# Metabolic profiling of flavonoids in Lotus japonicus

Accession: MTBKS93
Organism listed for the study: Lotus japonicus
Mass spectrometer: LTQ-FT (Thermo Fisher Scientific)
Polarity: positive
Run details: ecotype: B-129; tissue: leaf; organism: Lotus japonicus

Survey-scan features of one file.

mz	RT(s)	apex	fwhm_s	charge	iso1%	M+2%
519.0220	698	3.4e4	15	-	-	-
230.9902	698	3.2e4	15	-	-	-
599.0580	698	3.2e4	15	-	-	-
249.2060	701	4.3e4	13	-	-	-
287.1619	711	4.0e4	49	-	-	-
249.2060	728	4.3e4	46	-	-	-
322.1063	732	4.3e4	12	-	-	-
287.1619	735	5.0e4	34	-	-	-
570.3274	739	4.6e4	71	-	-	-
322.1068	742	1.4e5	22	1	12	-
1139.6532	750	5.7e5	394	-	-	-
287.1619	761	4.2e4	75	1	19	-
249.2060	761	3.4e4	15	-	-	-
484.1236	761	3.3e4	37	-	-	-
322.1069	772	3.4e5	11	1	9	3
480.1142	772	1.0e5	14	-	-	-
333.0602	772	5.6e4	18	-	-	-
507.1073	772	5.4e4	14	-	-	-
569.8274	787	5.7e4	394	-	-	-
483.0661	812	7.4e4	12	-	-	-
1140.6566	820	4.0e5	386	-	-	-
1140.6132	820	5.5e4	390	-	-	-
1142.6600	820	4.9e4	386	1	35	-
1139.6094	837	7.5e4	394	-	-	-
1141.6592	853	1.4e5	397	-	-	-
287.1618	857	4.9e4	15	-	-	-
570.3270	862	4.7e4	367	-	-	-
249.2060	868	4.8e4	107	-	-	-
268.1040	875	5.9e5	14	1	11	-
287.1619	875	4.9e4	34	-	-	-
321.0991	906	2.3e5	18	-	-	-
249.2060	906	4.3e4	56	-	-	-
287.1619	906	4.1e4	37	1	22	-
641.1913	924	4.9e5	14	1	22	9
321.0991	924	2.7e5	11	2	26	-
679.1389	924	1.1e5	14	-	-	-
320.5959	924	4.4e4	14	-	-	-
340.0725	924	3.8e4	14	2	31	-
284.0990	927	4.4e4	14	-	-	-
249.2060	939	3.8e4	19	-	-	-
357.1081	943	3.4e4	23	-	-	-
713.2126	954	6.9e4	31	1	27	-
357.1097	958	7.2e4	23	2	27	-
287.1619	961	3.9e4	28	-	-	-
249.2060	973	4.3e4	43	-	-	-
286.0684	997	3.9e4	16	-	-	-
249.2060	1013	4.2e4	36	1	20	-
434.1230	1024	6.0e4	16	-	-	-
266.2326	1037	3.5e4	36	-	-	-
376.0383	1044	8.5e4	211	-	-	-
249.2060	1044	4.3e4	31	1	19	-
249.2060	1064	4.7e4	23	1	18	-
266.2326	1072	4.3e4	27	-	-	-
376.0382	1083	8.1e4	35	-	-	-
591.9038	1095	1.1e5	21	-	-	-
592.1044	1095	9.0e4	18	-	-	-
493.4209	1095	8.6e4	14	3	45	-
739.6281	1095	8.4e4	18	2	53	-
591.7031	1095	8.2e4	18	-	-	-
493.5881	1095	7.8e4	21	-	-	-
739.8788	1095	7.3e4	18	-	-	-
592.3049	1095	4.7e4	21	-	-	-
493.2541	1095	4.6e4	18	2	84	-
249.2060	1095	4.4e4	33	-	-	-
739.3773	1095	4.0e4	25	-	-	-
985.8347	1095	3.5e4	14	-	-	-
671.1294	1098	4.8e4	18	-	-	-
671.3302	1098	3.9e4	21	-	-	-
376.0382	1109	8.4e4	45	1	22	-
249.2060	1136	5.4e4	34	-	-	-
277.1392	1151	2.2e5	11	1	10	-
538.1925	1154	2.7e5	14	2	53	-
298.0688	1154	1.6e5	22	1	12	-
282.0948	1154	1.3e5	18	-	-	-
408.6395	1154	1.0e5	18	2	38	-
541.2010	1154	7.3e4	22	1	23	-
530.2036	1154	6.7e4	14	2	46	-
538.1828	1154	3.9e4	14	-	-	-
249.2060	1165	4.9e4	34	-	-	-
266.2326	1169	4.0e4	101	1	15	-
376.0382	1174	9.3e4	41	-	-	-
283.0974	1184	3.3e4	20	-	-	-
278.1422	1184	3.3e4	11	-	-	-
416.6255	1188	7.1e4	20	-	-	-
546.1788	1190	7.8e4	20	2	51	-
269.3471	1190	3.9e4	20	-	-	-
538.1924	1194	1.3e6	20	2	46	-
277.1395	1194	7.3e5	20	1	13	-
282.0948	1194	5.4e5	20	1	14	-
260.1129	1194	4.0e5	20	1	10	-
298.0688	1194	3.4e5	20	-	-	-
541.2008	1194	3.3e5	20	1	24	-
519.2189	1194	1.9e5	16	1	26	-
538.1827	1194	1.8e5	20	2	52	-
408.6394	1194	1.7e5	28	2	36	-
530.2035	1194	1.6e5	20	2	61	-
422.1660	1194	1.3e5	16	-	-	-
269.0962	1194	1.0e5	20	-	-	-
541.1909	1194	5.1e4	20	-	-	-
536.2455	1194	4.6e4	20	-	-	-
